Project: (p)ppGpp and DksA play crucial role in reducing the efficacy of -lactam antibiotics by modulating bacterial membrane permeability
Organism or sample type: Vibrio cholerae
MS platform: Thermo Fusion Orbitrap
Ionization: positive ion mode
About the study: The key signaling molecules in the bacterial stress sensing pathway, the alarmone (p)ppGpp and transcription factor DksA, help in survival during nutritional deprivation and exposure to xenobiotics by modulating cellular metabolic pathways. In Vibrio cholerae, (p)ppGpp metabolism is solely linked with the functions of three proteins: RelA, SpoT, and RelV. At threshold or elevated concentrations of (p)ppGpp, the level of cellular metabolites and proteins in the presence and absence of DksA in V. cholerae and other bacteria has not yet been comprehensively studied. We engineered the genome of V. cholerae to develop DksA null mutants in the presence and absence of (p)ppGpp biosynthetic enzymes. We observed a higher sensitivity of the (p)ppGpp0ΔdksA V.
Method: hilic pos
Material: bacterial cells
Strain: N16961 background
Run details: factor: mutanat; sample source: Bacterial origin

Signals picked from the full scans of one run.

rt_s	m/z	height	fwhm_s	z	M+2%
364	199.1567	2.5e4	9	-	-
364	377.0335	2.4e4	7	-	-
364	590.0895	2.3e4	9	-	-
364	648.2719	2.2e4	7	-	-
364	192.0243	1.9e4	9	-	-
364	290.1347	1.9e4	9	-	-
364	376.1017	1.9e4	14	-	-
364	192.1594	1.5e4	7	-	-
364	313.0910	1.3e4	7	-	-
364	344.1817	1.2e4	7	-	-
364	362.1555	1.2e4	11	-	-
364	397.3062	1.0e4	9	-	-
364	174.0761	9.0e3	11	-	-
364	442.9657	8.0e3	7	-	-
364	151.0965	6.5e3	112	-	-
364	452.3219	6.3e3	9	-	-
366	148.5404	5.9e4	7	-	-
366	147.5830	5.7e4	7	-	-
366	200.1757	4.9e4	9	-	-
366	131.0340	4.5e4	9	-	-
366	194.1023	4.1e4	18	-	-
366	212.8423	4.0e4	9	-	-
366	285.1445	3.7e4	7	-	-
366	132.0769	3.0e4	7	-	-
366	576.0740	2.8e4	9	-	-
366	469.2771	2.7e4	25	1	-
366	642.9743	2.7e4	7	-	-
366	321.9397	2.5e4	9	-	-
366	308.0911	2.3e4	9	-	-
366	332.1817	2.2e4	7	-	-
366	662.9132	2.1e4	7	-	-
366	177.0870	2.0e4	7	-	-
366	691.1022	1.9e4	7	-	-
366	176.8845	1.9e4	7	-	-
366	292.1027	1.7e4	7	-	-
366	131.0470	1.6e4	7	-	-
366	85.0285	1.6e4	7	-	-
366	180.0768	1.5e4	12	-	-
366	134.0812	1.4e4	9	-	-
366	138.0550	1.1e4	19	-	-
366	275.1241	1.1e4	7	-	-
366	246.0287	1.0e4	9	-	-
366	208.1332	8.7e3	42	-	-
366	204.1595	7.3e3	9	-	-
366	306.2428	7.1e3	260	-	-
366	213.2325	6.2e3	12	-	-
368	339.2392	5.9e4	9	-	-
368	262.1034	5.6e4	7	-	-
368	284.1341	4.5e4	9	-	-
368	213.0272	3.1e4	7	-	-
368	422.0361	3.0e4	11	-	-
368	568.1379	2.9e4	7	-	-
368	187.1078	2.8e4	9	-	-
368	157.0609	2.4e4	7	-	-
368	672.1791	2.4e4	5	-	-
368	712.2441	2.3e4	9	-	-
368	146.0812	2.3e4	7	-	-
368	455.2249	2.2e4	7	-	-
368	315.1088	2.2e4	11	-	-
368	808.3568	1.9e4	7	-	-
368	117.0659	1.7e4	9	-	-
368	213.1234	1.4e4	23	-	-
368	285.0983	1.3e4	11	-	-
368	213.0982	1.2e4	7	-	-
368	222.1125	8.0e3	87	-	-
369	620.1001	6.0e4	11	1	-
369	689.1217	5.4e4	9	1	-
369	472.0963	4.4e4	7	-	-
369	389.2032	3.9e4	5	-	-
369	517.0028	3.8e4	7	-	-
369	325.1129	3.5e4	7	-	-
369	314.0750	3.5e4	7	-	-
369	159.0764	3.4e4	7	-	-
369	276.1191	3.4e4	9	-	-
369	566.0887	3.2e4	7	-	-
369	130.0864	2.7e4	9	-	-
369	728.2269	2.6e4	9	-	-
369	329.0746	2.6e4	7	-	-
369	134.0449	2.6e4	9	-	-
369	483.9938	2.5e4	7	-	-
369	74.0602	2.4e4	18	-	-
369	344.0856	2.4e4	7	-	-
369	471.3542	2.0e4	7	-	-
369	343.1235	1.8e4	7	-	-
369	304.1504	1.7e4	11	-	-
369	331.0538	1.7e4	9	-	-
369	658.0560	1.6e4	9	-	-
369	521.9496	1.4e4	5	-	-
371	291.1187	5.3e4	7	-	-
371	621.8420	5.2e4	9	2	-
371	266.0884	2.9e4	12	-	-
371	257.1860	2.8e4	9	-	-
371	349.0675	2.5e4	12	-	-
371	362.9991	2.4e4	11	-	-
371	230.1499	2.1e4	11	-	-
371	358.2701	2.1e4	7	-	-
371	695.1335	2.1e4	7	-	-
371	311.0043	1.8e4	7	-	-
371	455.0119	1.5e4	9	-	-
371	257.0744	1.2e4	7	-	-
371	342.0699	1.1e4	9	-	-
371	444.0318	8.9e3	7	-	-
373	285.1194	5.9e4	11	-	-
373	464.0814	5.7e4	9	1	-
373	353.0147	5.3e4	9	-	-
373	219.0976	4.9e4	7	-	-
373	173.0921	4.8e4	11	-	-
373	423.9822	4.6e4	11	-	-
373	522.0726	3.8e4	5	-	-
373	129.0659	3.8e4	7	-	-
373	370.0524	3.6e4	11	-	-
373	640.0453	3.0e4	7	-	-
373	331.0450	2.9e4	11	-	-
373	325.2234	2.3e4	5	-	-
373	245.1860	2.2e4	7	-	-
373	246.9171	2.0e4	9	-	-
373	400.9549	1.8e4	9	-	-
373	132.0656	1.7e4	9	-	-
373	186.0761	1.6e4	11	-	-
373	408.0084	1.6e4	9	-	-
373	558.0401	1.5e4	7	-	-
373	232.9588	1.4e4	11	-	-
373	97.0285	1.3e4	14	-	-
373	164.0567	1.3e4	19	-	-
373	174.0873	1.2e4	21	-	-
373	390.9706	1.1e4	11	-	-
373	231.0265	1.0e4	12	-	-
373	257.0534	9.6e3	12	-	-
373	268.9823	8.5e3	9	-	-
373	171.1128	7.8e3	16	-	-
373	168.0655	6.3e3	12	-	-
373	225.1445	4.9e3	12	-	-
375	340.0195	6.4e4	9	-	-
375	349.0545	4.8e4	11	-	-
375	166.0533	4.7e4	9	-	-
375	184.1445	3.2e4	11	-	-
375	248.9327	3.1e4	11	-	-
375	288.2031	2.5e4	7	-	-
375	521.8165	2.2e4	7	-	-
375	271.0690	2.2e4	7	-	-
375	306.9382	2.1e4	11	-	-
375	377.1303	1.9e4	7	-	-
375	283.0691	1.7e4	7	-	-
375	377.9753	1.7e4	11	-	-
375	213.0159	1.3e4	11	-	-
375	76.0395	1.2e4	7	-	-
375	345.0708	1.2e4	18	-	-
375	137.0589	9.7e3	11	-	-
375	286.8887	7.2e3	7	-	-
375	346.0203	6.6e3	9	-	-
375	377.2629	6.6e3	51	-	-
375	115.0503	5.6e3	48	-	-
376	284.0530	5.2e4	9	-	-
376	302.0636	5.1e4	11	-	-
376	330.0699	3.0e4	7	-	-
376	150.1125	3.0e4	14	-	-
376	322.1245	2.5e4	7	-	-
376	227.1139	1.9e4	7	-	-
376	86.0602	1.6e4	9	-	-
376	308.0643	1.5e4	11	-	-
376	358.9307	1.5e4	7	-	-
376	424.2919	1.4e4	7	-	-
376	360.0692	1.2e4	7	-	-
376	324.0456	1.2e4	7	-	-
376	387.0103	1.2e4	7	-	-
376	363.0813	1.1e4	12	-	-
376	248.0319	1.0e4	30	-	-
376	684.0120	9.4e3	7	-	-
376	290.9643	6.4e3	9	-	-
376	294.9293	5.8e3	11	-	-
378	559.0228	6.1e4	9	1	-
378	116.0108	5.3e4	9	-	-
378	596.9788	4.9e4	7	-	-
378	189.1346	3.3e4	11	-	-
378	521.0670	2.9e4	5	-	-
378	185.0323	2.9e4	9	-	-
378	87.0442	2.8e4	7	-	-
378	646.0561	2.5e4	7	-	-
378	374.9046	2.3e4	9	-	-
378	581.0048	2.2e4	7	-	-
378	244.1292	2.1e4	9	-	-
378	543.0487	1.8e4	7	-	-
378	408.0904	1.5e4	7	-	-
378	273.0370	1.4e4	11	-	-
378	225.1962	9.5e3	55	-	-
378	346.0413	9.1e3	12	-	-
378	566.9683	8.1e3	7	-	-
378	434.9168	7.7e3	7	-	-
378	101.0711	7.6e3	12	-	-
378	84.0809	5.8e3	50	-	-
378	247.0479	5.1e3	21	-	-
380	112.0506	5.7e4	11	-	-
380	362.0151	4.9e4	11	-	-
380	428.0368	4.7e4	28	1	-
380	472.8816	4.2e4	12	-	-
380	225.0159	3.4e4	12	-	-
380	258.1102	3.1e4	7	-	-
380	106.0500	2.9e4	9	-	-
380	456.9077	2.2e4	12	-	-
380	470.3702	1.7e4	7	-	-
380	679.0650	1.6e4	5	-	-
380	474.8795	1.2e4	9	-	-
380	288.2414	1.2e4	7	-	-
380	145.0496	1.0e4	18	-	-
380	305.0009	9.6e3	7	-	-
380	521.9591	8.1e3	16	-	-
380	329.0041	8.1e3	16	-	-
380	230.1135	7.5e3	7	-	-
382	121.0860	6.3e4	149	-	-
382	175.1077	4.6e4	9	-	-
382	402.0213	4.3e4	11	-	-
382	556.3217	3.3e4	9	2	-
382	517.0122	2.9e4	9	-	-
382	268.0849	2.9e4	11	-	-
382	243.0265	2.1e4	11	-	-
382	556.1379	1.8e4	9	-	-
382	570.8587	1.7e4	12	-	-
382	635.1413	1.7e4	7	-	-
382	501.0382	1.6e4	7	-	-
382	223.0826	1.3e4	11	-	-
382	418.9519	1.2e4	11	-	-
382	608.8148	1.0e4	12	-	-
382	152.0567	9.9e3	11	-	-
382	673.0972	8.7e3	12	-	-
382	227.0793	8.4e3	7	-	-
382	386.0473	8.3e3	18	-	-
382	227.2231	6.7e3	51	-	-
382	787.0479	6.5e3	7	-	-
384	198.0526	6.0e4	7	-	-
384	168.0768	5.4e4	9	-	-
384	291.9749	4.6e4	7	-	-
384	434.9258	2.2e4	11	-	-
384	514.0489	2.2e4	7	-	-
384	110.0714	1.6e4	7	-	-
384	689.0712	1.5e4	9	-	-
384	351.0589	1.3e4	9	-	-
384	145.1336	1.2e4	11	-	-
384	554.8848	1.2e4	11	-	-
384	127.0391	1.0e4	7	-	-
384	706.7916	9.6e3	12	-	-
384	229.1295	9.1e3	7	-	-
384	200.0319	9.0e3	11	-	-
384	668.8356	8.5e3	9	-	-
384	251.2047	7.7e3	44	-	-
384	122.0714	7.6e3	11	-	-
384	217.1071	7.2e3	51	-	-
384	690.8174	6.9e3	9	-	-
384	115.0867	6.6e3	32	-	-
384	218.9842	5.9e3	16	-	-
385	500.1755	6.0e4	7	1	-
385	357.2861	2.2e4	5	-	-
385	484.2017	1.6e4	7	-	-
385	272.8728	1.5e4	12	-	-
385	506.7827	1.4e4	11	-	-
385	465.9928	1.4e4	25	-	-
385	448.7596	1.1e4	16	-	-
385	592.8408	1.1e4	12	-	-
385	256.8989	1.0e4	12	-	-
385	537.9542	9.7e3	9	-	-
385	680.6712	8.0e3	9	-	-
385	309.2466	6.5e3	46	-	-
385	642.7155	4.8e3	9	-	-
387	544.7387	2.7e4	12	-	-
387	329.0858	2.4e4	7	-	-
387	429.1385	1.9e4	7	-	-
387	528.7647	1.8e4	14	-	-
387	408.8057	1.5e4	12	-	-
387	304.2483	1.4e4	138	-	-
387	582.6947	1.3e4	16	-	-
387	490.8086	8.9e3	9	-	-
387	392.8318	8.6e3	12	-	-
387	108.0557	7.9e3	11	-	-
387	257.2476	7.3e3	50	-	-
387	255.2431	5.7e3	51	-	-
387	170.0964	5.1e3	41	-	-
389	391.1825	6.4e4	7	1	-
389	294.8548	6.2e4	21	-	-
389	446.7615	3.5e4	18	-	-
389	176.8941	3.4e4	25	-	-
389	430.7876	3.0e4	18	-	-
389	111.0554	2.9e4	39	-	-
389	441.1110	2.4e4	7	-	-
389	312.8269	2.2e4	20	-	-
389	278.8809	1.3e4	20	-	-
389	566.7208	1.2e4	14	-	-
389	414.8137	1.1e4	16	-	-
389	296.8530	1.0e4	21	-	-
389	702.6534	9.2e3	11	-	-
389	316.8369	8.4e3	35	-	-
389	664.6976	7.9e3	9	-	-
389	546.7367	7.9e3	7	-	-
389	474.2599	7.5e3	7	-	-
389	115.0755	6.9e3	48	-	-
389	550.7466	6.1e3	9	-	-
389	537.1660	5.8e3	48	-	-
389	99.1170	5.5e3	53	-	-
389	70.0653	5.3e3	35	-	-
389	237.9788	5.0e3	12	-	-
389	520.6943	5.0e3	11	-	-
389	504.7201	4.6e3	9	-	-
391	230.1863	5.6e4	7	-	-
391	158.9220	5.0e4	28	-	-
391	427.0953	4.6e4	7	-	-
391	358.1012	2.4e4	7	-	-
391	187.1190	2.1e4	7	-	-
391	368.7874	1.9e4	25	-	-
391	465.0512	1.5e4	7	-	-
391	468.7435	1.4e4	18	-	-
391	142.9481	1.1e4	21	-	-
391	432.7857	9.5e3	12	-	-
391	199.2056	7.3e3	55	-	-
391	232.9015	7.0e3	34	-	-
391	396.0571	6.7e3	7	-	-
391	361.2445	6.7e3	12	-	-
391	323.2987	6.2e3	44	-	-
391	452.7696	6.1e3	12	-	-
391	334.8088	5.4e3	34	-	-
391	292.8182	5.4e3	9	-	-
391	486.7156	5.2e3	12	-	-
391	274.2458	4.7e3	11	-	-
392	214.8499	2.8e4	39	-	-
392	332.8108	1.8e4	39	-	-
392	375.2240	1.5e4	9	-	-
392	416.9152	1.5e4	25	-	-
392	484.7174	1.2e4	16	-	-
392	71.0857	1.0e4	163	-	-
392	136.1050	7.0e3	57	-	-
392	444.6993	6.3e3	32	-	-
392	368.8342	4.9e3	11	-	-
394	196.8779	6.4e4	39	-	-
394	424.7149	1.1e4	21	-	-
394	408.7410	1.1e4	34	-	-
394	454.8712	9.8e3	23	-	-
394	370.7850	9.2e3	32	-	-
394	264.0901	9.1e3	11	-	-
394	337.3143	8.1e3	51	-	-
394	400.9413	7.9e3	19	-	-
394	496.6499	7.6e3	27	-	-
394	558.6501	5.6e3	23	-	-
396	384.7613	1.9e4	27	-	-
396	217.0181	1.4e4	5	-	-
396	480.6760	7.7e3	28	-	-
396	452.3219	7.3e3	48	-	-
396	275.8476	6.5e3	23	-	-
396	482.6734	6.3e3	28	-	-
396	460.6732	5.8e3	11	-	-
396	466.6993	5.4e3	28	-	-
396	611.1844	4.9e3	9	-	-
398	406.7434	2.0e4	21	-	-
398	210.1700	2.0e4	296	-	-
398	254.1612	1.8e4	7	-	-
398	422.7173	1.4e4	23	-	-
398	164.1282	1.2e4	9	-	-
398	198.8761	1.1e4	37	-	-
398	386.7590	1.0e4	28	-	-
398	390.7694	8.8e3	25	-	-
398	350.7828	8.1e3	28	-	-
398	542.6764	8.0e3	19	-	-
398	498.6474	7.5e3	23	-	-
398	221.1384	5.3e3	28	-	-
398	416.2150	5.0e3	7	-	-
399	143.1179	2.1e4	12	-	-
399	288.7819	1.4e4	35	-	-
399	127.1231	1.4e4	39	-	-
399	252.1887	1.4e4	303	-	-
399	352.8136	6.6e3	19	-	-
399	284.2949	5.8e3	46	-	-
399	213.2074	5.5e3	34	-	-
399	544.6738	5.4e3	14	-	-
399	224.1160	5.1e3	7	-	-
401	527.1584	3.1e4	7	1	-
401	679.0654	2.8e4	7	-	-
401	617.0647	2.3e4	7	-	-
401	272.8079	9.9e3	34	-	-
401	280.1625	9.7e3	78	-	-
401	289.2375	7.3e3	41	-	-
401	422.6705	6.4e3	23	-	-
401	256.2635	6.3e3	51	-	-
403	131.0990	3.4e4	5	-	-
403	487.1659	2.9e4	7	-	-
403	325.1130	2.8e4	7	-	-
403	202.1550	2.4e4	9	-	-
403	505.1761	2.1e4	7	-	-
403	445.1202	1.3e4	62	-	-
403	276.1555	8.7e3	7	-	-
403	205.0859	7.9e3	78	-	-
403	114.0762	6.8e3	7	-	-
403	348.7381	6.0e3	30	-	-
403	187.1264	5.3e3	35	-	-
403	195.1229	5.2e3	37	-	-
405	153.0999	4.0e4	9	-	-
405	630.1686	3.9e4	7	-	-
405	286.7844	2.6e4	37	-	-
405	130.0976	1.6e4	65	-	-
405	180.9040	1.3e4	37	-	-
405	81.0530	1.1e4	23	-	-
405	203.0855	1.1e4	51	-	-
405	324.7585	1.0e4	32	-	-
405	545.3223	9.9e3	7	-	-
405	506.3705	8.5e3	7	-	-
